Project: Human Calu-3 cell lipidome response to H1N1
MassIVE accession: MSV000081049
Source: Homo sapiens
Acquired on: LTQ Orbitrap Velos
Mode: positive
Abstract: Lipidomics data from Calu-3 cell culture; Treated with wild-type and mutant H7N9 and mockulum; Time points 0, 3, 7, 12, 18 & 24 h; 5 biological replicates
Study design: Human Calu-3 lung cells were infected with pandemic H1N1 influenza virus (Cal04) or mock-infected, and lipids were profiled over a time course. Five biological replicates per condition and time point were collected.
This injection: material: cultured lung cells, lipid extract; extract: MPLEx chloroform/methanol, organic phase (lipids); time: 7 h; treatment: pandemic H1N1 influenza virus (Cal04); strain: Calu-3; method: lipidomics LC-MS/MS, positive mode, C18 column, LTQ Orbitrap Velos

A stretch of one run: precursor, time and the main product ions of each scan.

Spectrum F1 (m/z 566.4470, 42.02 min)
strong (>30%): 104.1056 566.4461
medium (5-30%): 184.0705

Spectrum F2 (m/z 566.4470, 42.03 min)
strong (>30%): 548.3310 549.2588
medium (5-30%): 371.1876 372.1100 425.3888 489.3227 506.6716 507.6026 508.2208 509.2405 510.2195 522.1986 523.1668 530.7222 550.0741 553.5516 555.1369 557.7020

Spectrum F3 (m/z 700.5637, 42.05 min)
strong (>30%): 682.5878
medium (5-30%): 184.0512 413.4236 520.5129 538.5548 602.4280 615.5535 640.4944 641.5173 644.3279 683.4550 691.3569 700.5607
weak (<5%): 566.1741 631.0880 657.4974 664.5699

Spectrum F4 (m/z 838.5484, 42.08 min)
strong (>30%): 184.0706
medium (5-30%): 120.9648 124.9975 185.0734 207.9950 208.0267 219.1709 402.1548 460.8381 543.3425 588.7306 694.1870 710.7656
weak (<5%): 95.0232 174.9321

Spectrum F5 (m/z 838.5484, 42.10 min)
strong (>30%): 509.3899 620.4905 653.7148 655.3860 751.5824 758.6285 779.6200 780.7347 782.5637 820.7863
medium (5-30%): 208.0138 402.2466 437.2946 624.2056 735.6033 764.6461 778.3596 816.1484

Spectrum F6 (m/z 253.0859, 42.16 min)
strong (>30%): 108.9251 116.9665 168.9817 195.0330 229.9200
medium (5-30%): 95.0842 98.9828 109.0997 123.1148 126.9354 132.9611 135.1155 150.9534 150.9718 193.0000 196.1670 235.1999 239.9151

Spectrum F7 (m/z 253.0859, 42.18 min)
strong (>30%): 194.9896 211.0425 235.2018
medium (5-30%): 59.0831 193.0115 197.1555 207.0587 217.2076 236.0549
weak (<5%): 123.0661

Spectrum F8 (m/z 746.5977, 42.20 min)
strong (>30%): 184.0020
medium (5-30%): 364.2205 547.3838 605.6917 728.5869 729.6149
weak (<5%): 703.3859 710.6245

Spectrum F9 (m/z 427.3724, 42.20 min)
strong (>30%): 101.0585 111.0425 129.0528
medium (5-30%): 147.0623 165.0885
weak (<5%): 203.1028 269.2077

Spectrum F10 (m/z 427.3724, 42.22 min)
strong (>30%): 269.1290
medium (5-30%): 128.9797 287.1615 409.2272
weak (<5%): 410.3393

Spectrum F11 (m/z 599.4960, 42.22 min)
strong (>30%): 93.0688 95.0844 107.0842 109.0998 121.0996 135.1149
medium (5-30%): 91.0531 97.1001 105.0689 119.0841 123.1149 133.0990 147.1146 149.1303 163.1457 331.1244 332.1306 599.4974

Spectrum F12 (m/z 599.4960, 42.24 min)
strong (>30%): 263.1482 311.2524 313.2736 319.3329 388.3596 389.2285 525.6008 580.8307 581.4879 582.6390 590.9982
medium (5-30%): 261.2151 265.2674 335.3953 501.3649 543.4382 555.2180 563.5940

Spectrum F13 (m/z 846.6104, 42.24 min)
strong (>30%): 184.0706
medium (5-30%): 164.9187 185.0748 264.2641 265.2684 663.4858 787.4700
weak (<5%): 266.2691

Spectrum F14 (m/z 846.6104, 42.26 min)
strong (>30%): 510.4857 661.7003 787.6155 828.7054 846.6105
medium (5-30%): 184.0411 266.2899 506.4251 507.3042 511.7126 521.6594 522.6935 564.2880 648.7013 758.6554 759.5983 787.0048 810.7144

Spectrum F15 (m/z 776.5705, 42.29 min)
strong (>30%): 183.9774
medium (5-30%): 758.5448 776.5597

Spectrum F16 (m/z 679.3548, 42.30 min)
strong (>30%): 184.0705
medium (5-30%): 133.0842 185.0742 186.0748

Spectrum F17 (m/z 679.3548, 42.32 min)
strong (>30%): 184.1037 660.7747 661.7908 662.5953
medium (5-30%): 185.1678 397.4041 423.2369 536.7639 594.3758 607.4625 611.8735 617.4717 619.8173 621.6270 623.4764 627.8892 644.3687 669.9692

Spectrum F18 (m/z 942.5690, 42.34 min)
strong (>30%): 493.7047 566.5990 573.2693 633.4933 665.4327 702.4927 812.9871 820.5669 822.7194 823.7677 856.5625 857.5835 869.3531 880.5803 924.6244 925.6918
medium (5-30%): 539.1979 648.5507

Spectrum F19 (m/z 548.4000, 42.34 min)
strong (>30%): 376.3887 394.3987
medium (5-30%): 155.0082 474.3639 530.3892 548.3979

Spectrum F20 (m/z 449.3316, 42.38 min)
strong (>30%): 393.0284 431.3954 432.2906
medium (5-30%): 151.0078 166.9717 255.2215 318.9864 353.1438 365.1905 375.1314 391.1933 392.3885 395.1027 403.4810 407.3608 417.7119 424.1214 433.1893

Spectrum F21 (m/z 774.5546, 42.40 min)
strong (>30%): 183.9794 756.6530
medium (5-30%): 510.4881 591.7389 715.6022 731.4807
weak (<5%): 518.4504

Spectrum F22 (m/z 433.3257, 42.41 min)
strong (>30%): 98.9829 149.0211
medium (5-30%): 208.9503 210.9468

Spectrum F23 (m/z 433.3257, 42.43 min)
strong (>30%): 127.0124 141.0577 275.1299 289.1383 293.0982 320.8558 322.9685
medium (5-30%): 85.0863 99.1104 149.0168 208.9507 210.9283 307.1013 318.8618 321.9120 415.4005 416.3306

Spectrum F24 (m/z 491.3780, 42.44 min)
strong (>30%): 431.2762 448.8631 473.5078 482.3930
medium (5-30%): 186.1232 279.1595 361.2486 371.2928 415.4848 420.3572 430.2547 433.4193 435.3818 455.3216 456.2861 463.6812 474.4259 483.4160

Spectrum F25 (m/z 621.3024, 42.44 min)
strong (>30%): 621.2999
medium (5-30%): 215.1396 223.0484 271.2016 279.1104 335.1724 433.1477 453.1164 509.1773
weak (<5%): 147.1147 159.0780 193.0384 213.1606 241.1919 243.1709 244.9931 377.0869 565.2411

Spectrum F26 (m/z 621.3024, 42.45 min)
strong (>30%): 509.3336 565.2688
medium (5-30%): 241.1742 271.1414 279.0295 335.1453 433.1754
weak (<5%): 215.1368

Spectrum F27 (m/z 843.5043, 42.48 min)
strong (>30%): 120.9645 184.0707 339.2846 385.2685 407.2501
medium (5-30%): 91.0532 93.0688 95.0844 105.0687 107.0839 119.0840 121.0995 133.0997 135.1147 185.0747 195.0001 459.2431 505.2251

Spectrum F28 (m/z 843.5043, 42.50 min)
strong (>30%): 459.2306 505.2208
medium (5-30%): 407.3554 825.5583
weak (<5%): 507.2855

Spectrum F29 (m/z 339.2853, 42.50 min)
strong (>30%): 339.2850
medium (5-30%): 91.0532 93.0688 95.0844 97.1000 107.0841 109.0998 111.1153 121.0996 123.1153 135.1150 149.1304 163.1457 247.2388 265.2487
weak (<5%): 97.0636 111.0789 139.1097

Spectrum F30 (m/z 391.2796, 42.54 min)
strong (>30%): 148.9613 279.0826
medium (5-30%): 113.0653 167.0351 261.0839
weak (<5%): 373.3453

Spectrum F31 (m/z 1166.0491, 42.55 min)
strong (>30%): 546.0272 646.0195
medium (5-30%): 110.0585 138.0528 156.0632 518.0325 602.0518 674.0518 702.0449
weak (<5%): 574.0535 618.0268

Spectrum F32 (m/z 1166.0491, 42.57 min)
strong (>30%): 602.1290 702.0378
medium (5-30%): 546.0882 646.0280

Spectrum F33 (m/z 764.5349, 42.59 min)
strong (>30%): 623.5668 746.5447
medium (5-30%): 184.0939 339.3210 579.6674 705.5304 747.4673
weak (<5%): 267.2443 581.4517 706.5616

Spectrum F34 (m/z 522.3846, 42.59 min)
strong (>30%): 350.3730 368.3833
medium (5-30%): 184.0705 448.3486 504.3734 522.3837
weak (<5%): 155.0083

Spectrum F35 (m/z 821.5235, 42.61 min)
strong (>30%): 184.0705
medium (5-30%): 102.0857 121.0987 219.1710 284.1093 339.2843 358.8448 366.8338 380.7052 384.1476 423.3760 529.3615 543.0441 638.4762 788.3876

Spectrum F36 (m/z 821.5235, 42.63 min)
strong (>30%): 339.3639 483.2846 636.6616 681.0548 734.4519 762.5098 765.5707 803.7175
medium (5-30%): 385.2887 649.6329 661.5615 719.6409 723.7490 733.6458 736.5750 746.3367 763.4919 777.3962

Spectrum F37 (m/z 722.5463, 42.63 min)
strong (>30%): 184.0707 722.5435
weak (<5%): 185.0743

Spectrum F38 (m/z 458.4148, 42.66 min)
strong (>30%): 174.1464 325.3059 458.4142
medium (5-30%): 156.1361 440.4038

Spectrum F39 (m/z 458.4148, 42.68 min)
strong (>30%): 174.0772 325.2770 458.4129
medium (5-30%): 156.0665 440.4869

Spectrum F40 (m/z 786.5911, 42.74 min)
strong (>30%): 183.9656 768.6002
medium (5-30%): 447.1693 456.2436 476.3709 518.4807 520.3751 522.4395 568.4401 634.1874 645.6570 726.5090 727.5939 755.1710
weak (<5%): 644.5191 663.6562 730.5959 769.5044

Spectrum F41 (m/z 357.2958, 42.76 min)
strong (>30%): 115.0375 227.9220 316.8538
medium (5-30%): 237.9171 267.9635 276.8120 286.2977 287.0031 326.8486
weak (<5%): 265.9370 298.8415

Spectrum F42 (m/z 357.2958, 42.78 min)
strong (>30%): 114.9843 245.0925
medium (5-30%): 133.0582 227.0436 265.2592 297.1214 299.1105 311.1217 315.1444 321.2514 329.4021 339.2030 340.2368
weak (<5%): 269.1327 313.0030

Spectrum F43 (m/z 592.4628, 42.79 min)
strong (>30%): 104.1058 592.4617
medium (5-30%): 184.0709

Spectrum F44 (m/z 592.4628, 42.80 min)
strong (>30%): 531.4102 574.3372 575.2653
medium (5-30%): 184.0257 471.0097 515.4348 532.5085 533.4810 534.4496 583.0984 583.8306
weak (<5%): 495.3495 507.6189 517.3671 556.4309

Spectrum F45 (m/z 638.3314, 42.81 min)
strong (>30%): 526.1754 582.2369
medium (5-30%): 117.0894 184.0705 185.0738 393.0793 394.0812 525.1707 581.2334
weak (<5%): 337.0198

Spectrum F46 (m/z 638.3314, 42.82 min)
strong (>30%): 582.2692 621.5443
medium (5-30%): 581.3494 620.5442
weak (<5%): 313.3291

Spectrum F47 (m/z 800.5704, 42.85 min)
strong (>30%): 183.9928 580.4971 620.4708 782.5601
medium (5-30%): 464.3827 482.4560 484.3780 593.6852 606.4712 741.6257 742.8778 764.6326 768.5032 783.6304
weak (<5%): 621.4527 758.0850

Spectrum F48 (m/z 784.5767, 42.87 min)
strong (>30%): 184.0187 643.6685 725.5941 766.5750
medium (5-30%): 601.6080 699.6359 767.5356
weak (<5%): 566.3696 577.5510

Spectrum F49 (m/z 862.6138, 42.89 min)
strong (>30%): 677.6191 775.4824 844.8160
medium (5-30%): 520.3440 524.4202 559.2126 578.3464 615.6060 742.7841 787.2715 800.9330 802.9280 803.7443 805.8105 816.7273 818.7545 826.6194 845.4750

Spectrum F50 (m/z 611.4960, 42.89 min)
strong (>30%): 325.2693 355.0652 356.0654 611.4969
medium (5-30%): 95.0843 109.0999 119.0836 121.0991 135.1147 149.0423 203.1770 221.0813 222.0804 239.0923 281.0479 285.0057 299.0578 416.0331

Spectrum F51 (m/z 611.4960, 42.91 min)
strong (>30%): 325.2408 355.0499 356.0997
medium (5-30%): 578.3613 593.3339 594.2739
weak (<5%): 269.2349 371.1652

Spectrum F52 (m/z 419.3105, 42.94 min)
strong (>30%): 148.9863 275.1041
medium (5-30%): 85.0813 127.0860 293.1895 401.3558
weak (<5%): 402.3087

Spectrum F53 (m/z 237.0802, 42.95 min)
strong (>30%): 116.9665 195.0333
medium (5-30%): 134.9768 237.0799

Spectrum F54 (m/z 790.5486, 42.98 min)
strong (>30%): 184.0246 463.2480 605.6920 649.5999 772.8818
medium (5-30%): 435.2558 437.3525 461.3530 503.4564 591.4114 666.7700 667.6798 678.1317 705.5210 731.5436 734.4756 760.6348 774.0591

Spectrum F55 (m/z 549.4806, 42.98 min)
strong (>30%): 95.0844 97.1000 109.0998 121.0995 123.1152 135.1151 378.3954
medium (5-30%): 93.0686 96.0875 110.1033 111.1154 124.1185 136.1182 137.1306 149.1303 237.2179 238.2206 549.4794

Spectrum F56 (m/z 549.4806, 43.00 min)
strong (>30%): 532.4588
medium (5-30%): 221.0835 237.1998 238.1172 239.2438 265.3098 396.4229 491.2869 507.3925 533.4235 541.2155
weak (<5%): 266.2057 317.9549 476.4643

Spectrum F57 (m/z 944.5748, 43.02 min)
strong (>30%): 588.1320 700.7383 782.6617 824.0358 853.2850 857.6864 859.7153 925.8326 926.6169 927.5924
medium (5-30%): 303.0286 435.2157 608.6242 803.8042 872.1912 881.6592 914.5629 915.7433

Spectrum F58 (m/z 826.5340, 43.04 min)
strong (>30%): 184.0226 606.4739 767.6495 808.6030
medium (5-30%): 490.4706 508.3802 608.3796 619.9642 620.5845 646.4780 686.2628 739.6318 740.6508 766.4232 790.5525
weak (<5%): 616.4585 645.4644 749.4473

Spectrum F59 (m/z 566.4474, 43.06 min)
strong (>30%): 104.1058 566.4467
medium (5-30%): 184.0708

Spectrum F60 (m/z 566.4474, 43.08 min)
strong (>30%): 507.4590 510.3172 548.4392 549.4902
medium (5-30%): 184.1186 253.2130 371.0702 465.2992 466.9757 468.3489 505.4701 506.4162 508.3751 527.4441 531.3362 535.3388 547.3063 557.5512

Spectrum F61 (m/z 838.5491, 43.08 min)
strong (>30%): 184.0705
medium (5-30%): 207.9947 620.3260 631.5546
weak (<5%): 402.1581 528.0683

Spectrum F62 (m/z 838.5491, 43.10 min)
strong (>30%): 184.1643 620.5199 653.7512 779.6410 820.6892
medium (5-30%): 208.1096 402.2690 602.3311 618.3823 619.6727 735.5084 750.5530 753.4055 768.6079 778.6973 782.6230 795.5953 800.5277

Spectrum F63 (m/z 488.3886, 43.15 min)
strong (>30%): 127.1100 327.2485
medium (5-30%): 109.0998

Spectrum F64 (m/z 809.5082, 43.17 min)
strong (>30%): 184.0705
medium (5-30%): 146.9797 185.0741 541.4142 626.5123

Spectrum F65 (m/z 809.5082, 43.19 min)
strong (>30%): 724.5480 750.6774 791.7189
medium (5-30%): 184.0098 372.2283 453.1968 481.3451 482.8852 590.3571 591.5165 626.5803 683.2241 694.3687 708.5277 711.7876 721.3868 749.6613 765.3087

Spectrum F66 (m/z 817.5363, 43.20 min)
strong (>30%): 184.0706
medium (5-30%): 185.0739 195.0002 433.2253 505.2240 599.3703

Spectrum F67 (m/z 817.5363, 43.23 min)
strong (>30%): 505.2495 758.5582 799.5680
medium (5-30%): 184.0626 381.3162 404.3222 433.0956 543.0062 599.6249 619.0308 631.9750 645.6005 697.1512 699.5942 732.4340 773.5258 786.4426 800.5884

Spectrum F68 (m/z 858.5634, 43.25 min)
strong (>30%): 184.0799 673.5784 771.5819 798.6350 799.6536 840.7684
medium (5-30%): 244.2160 531.1223 534.7913 580.4695 599.8185 650.4634 729.5455 770.5581 784.3385 800.5687 802.5050 822.6073

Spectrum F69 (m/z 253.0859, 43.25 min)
strong (>30%): 108.9251 116.9663 168.9817 195.0329 229.9202
medium (5-30%): 95.0843 98.9831 109.0997 121.0993 123.1158 126.9350 132.9611 150.9537 151.1109 192.9998 196.1663 211.1431 239.9156

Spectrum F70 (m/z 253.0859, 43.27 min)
strong (>30%): 192.9263 194.9917 210.9911 235.1121
medium (5-30%): 139.1039 174.8473 197.1524 207.1965 217.2063
weak (<5%): 168.9977 177.0047 236.1649

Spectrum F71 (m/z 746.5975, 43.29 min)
strong (>30%): 184.0031 364.3276
medium (5-30%): 383.2365 547.3732 605.5077 728.5798
weak (<5%): 729.6565

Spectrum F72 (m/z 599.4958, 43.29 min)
strong (>30%): 93.0686 95.0843 107.0842 109.0997 121.0995 123.1152 135.1148
medium (5-30%): 91.0531 97.0998 105.0684 119.0838 133.0992 137.1304 145.0991 147.1143 149.1302 161.1301 175.1454

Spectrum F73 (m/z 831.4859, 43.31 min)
strong (>30%): 283.0150
medium (5-30%): 184.0707 549.4799

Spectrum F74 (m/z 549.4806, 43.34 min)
strong (>30%): 95.0843 109.0998 549.4798
medium (5-30%): 93.0686 97.0999 107.0840 111.1153 121.0995 123.1152 135.1149 137.1305 149.1302 219.2075 237.2178 239.2333 377.3919
weak (<5%): 151.1460 395.4016
